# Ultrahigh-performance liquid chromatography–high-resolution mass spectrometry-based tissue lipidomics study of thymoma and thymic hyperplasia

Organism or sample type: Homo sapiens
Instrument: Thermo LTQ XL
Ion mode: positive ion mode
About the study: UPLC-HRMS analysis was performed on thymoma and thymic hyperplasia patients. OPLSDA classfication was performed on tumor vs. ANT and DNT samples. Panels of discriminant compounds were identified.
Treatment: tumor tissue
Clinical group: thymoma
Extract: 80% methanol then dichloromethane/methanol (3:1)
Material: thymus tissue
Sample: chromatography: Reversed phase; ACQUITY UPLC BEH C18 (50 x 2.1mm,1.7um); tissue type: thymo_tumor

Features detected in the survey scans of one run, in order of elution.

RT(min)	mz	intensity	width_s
9.31	583.586	1.0e4	6
9.33	786.545	5.3e4	8
9.33	906.603	1.3e4	15
9.33	116.143	1.1e4	18
9.34	102.091	3.4e4	19
9.34	796.602	9.6e3	8
9.36	726.542	7.6e4	13
9.36	787.368	9.5e3	4
9.36	820.581	9.4e3	16
9.37	785.603	1.3e4	5
9.39	787.808	1.6e4	20
9.40	787.439	2.6e4	17
9.40	787.733	2.1e4	24
9.40	787.908	9.4e3	5
9.40	787.945	9.4e3	6
9.42	174.691	3.7e4	4
9.42	174.802	3.6e4	4
9.42	815.622	3.3e4	13
9.42	786.338	2.0e4	5
9.42	787.455	1.6e4	5
9.42	791.610	9.8e3	17
9.43	786.496	6.8e4	17
9.43	786.815	2.7e4	19
9.43	783.645	2.1e4	6
9.43	786.213	1.9e4	15
9.43	797.587	1.8e4	20
9.43	786.987	1.6e4	11
9.43	756.553	1.4e4	15
9.43	821.579	1.4e4	14
9.43	788.822	1.2e4	15
9.43	874.571	1.2e4	16
9.43	789.489	1.1e4	14
9.43	1190.888	9.5e3	13
9.45	786.505	7.3e4	15
9.45	786.472	5.5e4	17
9.45	789.627	4.1e4	20
9.45	196.859	3.6e4	4
9.45	787.742	2.4e4	22
9.45	198.745	2.2e4	5
9.45	786.255	2.0e4	18
9.45	429.217	1.6e4	10
9.45	786.171	1.3e4	21
9.45	780.606	1.2e4	6
9.45	792.666	1.2e4	11
9.45	787.160	1.2e4	13
9.45	789.229	1.1e4	8
9.46	196.778	4.0e4	16
9.46	786.279	2.7e4	13
9.46	786.247	2.3e4	15
9.46	786.224	1.8e4	16
9.46	787.934	1.6e4	18
9.46	787.868	1.5e4	9
9.46	786.190	1.5e4	7
9.46	787.881	1.4e4	17
9.46	789.053	1.2e4	10
9.46	793.047	1.0e4	22
9.46	785.901	1.0e4	17
9.48	786.488	6.6e4	17
9.48	789.168	2.4e4	16
9.48	788.714	2.1e4	6
9.48	786.910	1.9e4	19
9.48	786.971	1.9e4	14
9.48	786.944	1.7e4	11
9.48	787.179	1.5e4	13
9.48	786.081	1.3e4	15
9.48	786.093	1.3e4	17
9.48	786.036	1.3e4	18
9.48	786.055	1.1e4	17
9.48	822.582	9.9e3	12
9.49	174.691	8.9e4	6
9.49	787.688	5.8e4	7
9.49	786.330	2.9e4	14
9.49	786.877	2.5e4	18
9.49	903.570	1.7e4	19
9.49	786.957	1.6e4	14
9.49	788.889	1.6e4	14
9.49	786.141	1.5e4	14
9.49	789.360	1.3e4	11
9.49	787.093	1.2e4	11
9.49	786.071	1.2e4	16
9.49	788.095	1.2e4	6
9.49	780.235	1.1e4	17
9.49	789.812	1.1e4	10
9.49	786.003	1.0e4	18
9.49	789.800	9.9e3	14
9.51	174.803	8.0e4	6
9.51	196.653	6.3e4	23
9.51	786.354	4.6e4	8
9.51	786.825	4.1e4	11
9.51	786.387	4.1e4	15
9.51	786.367	3.8e4	12
9.51	196.903	2.8e4	25
9.51	786.286	2.8e4	16
9.51	786.197	2.1e4	14
9.51	787.859	1.9e4	13
9.51	787.841	1.9e4	13
9.51	786.179	1.7e4	7
9.51	786.230	1.7e4	12
9.51	786.122	1.6e4	16
9.51	786.151	1.5e4	17
9.51	787.997	1.5e4	11
9.51	789.332	1.3e4	6
9.51	787.894	1.3e4	15
9.51	789.202	1.1e4	13
9.51	786.000	1.1e4	11
9.51	787.260	1.1e4	18
9.51	788.117	1.1e4	5
9.51	788.105	1.1e4	7
9.51	787.957	9.8e3	11
9.51	788.079	9.4e3	10
9.52	786.307	2.8e4	16
9.52	198.741	2.8e4	20
9.52	692.521	2.7e4	14
9.52	785.605	1.9e4	14
9.52	787.018	1.8e4	13
9.52	786.999	1.5e4	13
9.52	787.277	1.5e4	13
9.52	787.328	1.4e4	10
9.52	788.939	1.4e4	12
9.52	786.159	1.3e4	17
9.52	785.921	1.2e4	4
9.52	785.765	9.9e3	9
9.52	241.430	9.2e3	4
9.54	787.522	5.4e4	12
9.54	786.440	4.1e4	22
9.54	788.568	4.0e4	15
9.54	786.396	3.6e4	17
9.54	786.313	3.1e4	6
9.54	786.294	2.2e4	22
9.54	787.462	2.1e4	15
9.54	786.889	1.9e4	13
9.54	787.905	1.6e4	4
9.54	786.239	1.6e4	18
9.54	822.080	1.5e4	14
9.54	788.927	1.5e4	8
9.54	174.913	1.4e4	13
9.54	789.308	1.2e4	11
9.54	785.645	1.0e4	11
9.54	786.043	9.4e3	7
9.55	786.690	6.2e4	14
9.55	786.480	5.0e4	17
9.55	786.455	4.8e4	16
9.55	902.566	3.5e4	18
9.55	787.497	3.4e4	11
9.55	788.556	1.9e4	22
9.55	788.722	1.8e4	15
9.55	824.553	1.6e4	24
9.55	787.850	1.2e4	17
9.55	785.926	1.2e4	7
9.55	786.025	1.0e4	13
9.55	789.376	9.4e3	5
9.57	786.676	1.1e5	8
9.57	787.447	1.5e4	11
9.57	764.558	1.4e4	11
9.57	788.377	1.1e4	4
9.57	789.098	1.0e4	14
9.58	786.761	3.5e4	16
9.58	273.493	2.5e4	6
9.58	786.863	2.4e4	17
9.58	786.805	2.3e4	20
9.58	429.192	1.3e4	10
9.58	788.019	1.3e4	16
9.58	788.366	1.0e4	13
9.59	786.402	2.9e4	15
9.59	198.738	2.4e4	9
9.59	786.977	1.3e4	5
9.61	739.546	7.6e4	13
9.61	196.859	3.8e4	8
9.61	787.463	1.8e4	15
9.61	787.241	1.4e4	17
9.61	787.945	1.3e4	11
9.61	787.348	1.1e4	5
9.61	790.174	1.0e4	8
9.62	811.655	1.9e4	22
9.62	788.499	9.8e3	8
9.65	659.542	2.0e4	14
9.67	774.621	1.6e4	8
9.67	769.485	1.3e4	7
9.67	787.775	1.2e4	7
9.69	729.606	1.8e4	14
9.69	826.618	1.7e4	17
9.69	550.626	1.6e4	21
9.69	748.607	1.2e4	10
9.69	172.797	1.1e4	14
9.69	194.377	1.0e4	14
9.69	172.685	1.0e4	12
9.70	768.518	6.8e4	11
9.70	540.533	6.3e4	16
9.70	658.539	3.9e4	17
9.70	788.583	2.4e4	9
9.70	198.741	2.1e4	6
9.70	822.617	1.9e4	14
9.70	846.633	1.8e4	15
9.70	768.419	1.6e4	11
9.70	768.400	1.0e4	12
9.72	627.497	2.6e4	9
9.72	794.585	2.4e4	5
9.72	796.635	2.3e4	6
9.72	768.456	2.1e4	11
9.72	768.658	1.6e4	14
9.72	198.734	1.6e4	12
9.72	768.692	1.3e4	8
9.72	768.699	1.1e4	11
9.72	758.568	1.1e4	43
9.72	768.715	1.0e4	16
9.73	750.603	3.9e4	17
9.73	660.555	2.5e4	17
9.73	170.680	1.8e4	9
9.73	577.495	1.2e4	12
9.75	769.524	5.1e4	14
9.75	758.606	2.6e4	15
9.75	884.519	1.7e4	19
9.75	146.165	1.2e4	21
9.75	769.452	1.1e4	13
9.75	768.314	1.0e4	8
9.75	788.535	9.8e3	5
9.76	745.621	6.6e4	18
9.76	728.602	3.8e4	17
9.76	192.141	2.1e4	16
9.76	170.792	2.0e4	9
9.76	528.512	9.2e3	14
9.78	768.631	2.9e4	17
9.78	790.531	2.7e4	19
9.78	768.476	1.9e4	14
9.78	768.642	1.8e4	14
9.78	813.599	1.5e4	11
9.78	768.432	1.3e4	17
9.78	794.938	1.2e4	6
9.78	972.495	1.2e4	20
9.78	768.357	1.2e4	11
9.78	192.392	1.1e4	15
9.79	768.467	2.1e4	14
9.79	786.720	1.7e4	5
9.79	628.513	1.5e4	14
9.79	661.558	1.0e4	18
9.81	591.564	5.0e4	19
9.81	684.554	3.6e4	14
9.81	746.624	2.9e4	20
9.81	787.651	1.3e4	8
9.81	856.525	1.3e4	10
9.82	882.604	3.7e4	12
9.82	786.674	2.1e4	5
9.84	759.610	1.1e4	17
9.85	808.582	9.5e4	14
9.85	768.682	1.1e4	15
9.87	784.584	7.6e4	14
9.88	113.107	5.3e4	19
9.88	776.616	4.1e4	16
9.88	885.522	1.0e4	17
9.90	196.859	1.7e4	6
9.90	627.512	1.5e4	18
9.90	627.499	1.2e4	10
9.90	530.322	1.1e4	11
9.91	862.628	2.2e4	19
9.91	768.485	1.4e4	10
9.93	635.618	1.0e5	14
9.93	826.629	4.9e4	14
9.96	872.649	2.6e4	14
9.96	820.581	9.2e3	19
9.97	708.510	1.3e4	20
9.99	636.621	3.2e4	16
10.01	113.107	6.2e4	18
10.01	436.341	1.7e4	14
10.02	145.169	1.9e4	20
10.05	116.106	1.0e4	33
10.07	196.865	2.1e4	4
10.07	640.621	1.0e4	12
10.09	597.591	1.4e4	8
10.10	552.533	5.1e4	14
10.10	712.233	2.3e4	17
10.10	835.664	2.1e4	14
10.10	812.474	1.6e4	14
10.12	771.573	3.2e4	15
10.12	813.675	1.8e4	15
10.12	755.567	1.1e4	13
10.13	812.564	4.8e4	18
10.13	812.412	1.2e4	8
10.13	794.961	1.1e4	10
10.15	196.861	2.0e4	12
10.15	848.649	1.8e4	16
10.15	714.231	9.8e3	13
10.15	812.368	9.6e3	14
10.16	203.156	2.4e4	19
10.16	198.741	1.5e4	14
10.16	203.407	1.1e4	19
10.18	688.196	4.2e4	16
10.18	793.567	3.4e4	25
10.18	834.594	2.9e4	18
10.18	830.678	2.5e4	18
10.18	603.500	1.5e4	13
10.18	605.505	1.4e4	12
10.18	744.616	1.3e4	7
10.18	605.517	1.3e4	18
10.18	616.576	1.0e4	21
10.18	813.731	1.0e4	10
10.19	812.659	8.2e4	16
10.19	813.644	7.5e4	14
10.19	812.669	4.2e4	16
10.19	812.678	3.3e4	20
10.19	817.574	3.0e4	48
10.19	196.862	2.6e4	12
10.19	812.522	2.5e4	14
10.19	796.605	2.0e4	13
10.19	604.499	9.7e3	5
10.19	813.507	9.6e3	14
10.21	812.581	1.1e5	13
10.21	746.623	6.6e4	8
10.21	816.624	3.1e4	19
10.21	785.652	2.5e4	18
10.21	744.534	2.5e4	15
10.21	812.716	2.2e4	12
10.21	790.589	1.8e4	20
10.21	744.523	1.8e4	17
10.21	812.483	1.6e4	18
10.21	838.609	1.3e4	10
10.21	813.713	1.3e4	14
10.21	812.805	1.3e4	18
10.21	522.595	1.1e4	16
10.21	914.660	9.8e3	15
10.22	790.525	1.6e4	17
10.24	829.675	4.9e4	30
10.24	812.458	1.4e4	19
10.24	766.535	1.1e4	13
10.24	812.957	9.5e3	14
10.25	812.568	6.7e4	5
10.25	790.512	1.3e4	10
10.25	603.518	1.1e4	9
10.25	928.582	9.3e3	15
10.27	860.519	1.1e4	17
10.27	812.849	9.6e3	11
10.28	813.696	1.9e4	19
10.28	198.743	1.2e4	5
10.28	604.517	1.0e4	17
10.30	782.568	2.4e4	27
10.30	835.613	1.7e4	35
10.30	790.537	1.5e4	17
10.33	797.651	1.0e5	15
10.33	813.585	2.2e4	8
10.33	196.858	1.7e4	4
10.33	877.546	1.3e4	37
10.35	783.571	1.5e4	17
10.35	780.580	1.1e4	20
10.36	603.509	1.6e4	19
10.36	803.661	1.6e4	16
10.36	847.637	1.1e4	10
10.38	774.640	9.8e3	22
10.39	720.560	2.7e4	11
10.39	790.526	1.2e4	10
10.41	720.618	2.3e4	20
10.44	771.636	2.8e4	19
10.44	746.669	1.4e4	22
10.44	846.633	1.3e4	15
10.46	746.574	6.6e4	6
10.46	746.542	1.4e4	18
10.46	198.741	1.1e4	17
10.47	746.643	3.2e4	26
10.47	196.860	1.5e4	9
10.47	768.585	1.1e4	21
10.47	720.547	1.0e4	14
10.47	813.585	9.3e3	6
10.49	605.502	1.0e4	11
10.50	864.644	5.3e4	19
10.50	746.634	4.4e4	20
10.50	720.571	2.0e4	12
10.50	721.563	1.0e4	12
10.50	746.512	1.0e4	10
10.55	816.571	5.3e4	51
10.55	842.588	1.4e4	31
10.57	746.653	2.2e4	13
10.57	196.860	1.4e4	8
10.58	605.596	9.9e3	61
10.60	125.107	1.5e4	6
10.60	775.625	9.9e3	22
10.62	755.576	5.7e4	15
10.63	797.656	9.8e3	16
10.68	734.569	1.1e5	19
10.68	502.291	5.9e4	16
10.68	780.589	3.0e4	17
10.68	480.307	2.4e4	19
10.68	196.857	1.3e4	7
10.68	786.584	1.1e4	9
10.68	797.590	1.1e4	27
10.70	770.602	5.4e4	20
10.71	132.101	6.4e4	78
10.71	103.130	1.0e4	23
10.73	612.554	9.5e3	21
10.73	811.665	9.4e3	19
10.76	797.601	1.1e4	16
10.78	174.160	4.7e4	44
10.78	796.587	2.3e4	9
10.78	503.294	1.3e4	16
10.80	524.538	1.9e4	15
10.80	579.580	1.7e4	28
10.80	117.138	1.2e4	33
10.83	113.107	7.7e4	43
10.83	502.496	3.1e4	53
10.89	629.528	1.0e4	8
10.91	827.633	1.1e4	25
10.93	732.589	2.4e4	16
10.93	714.601	1.8e4	30
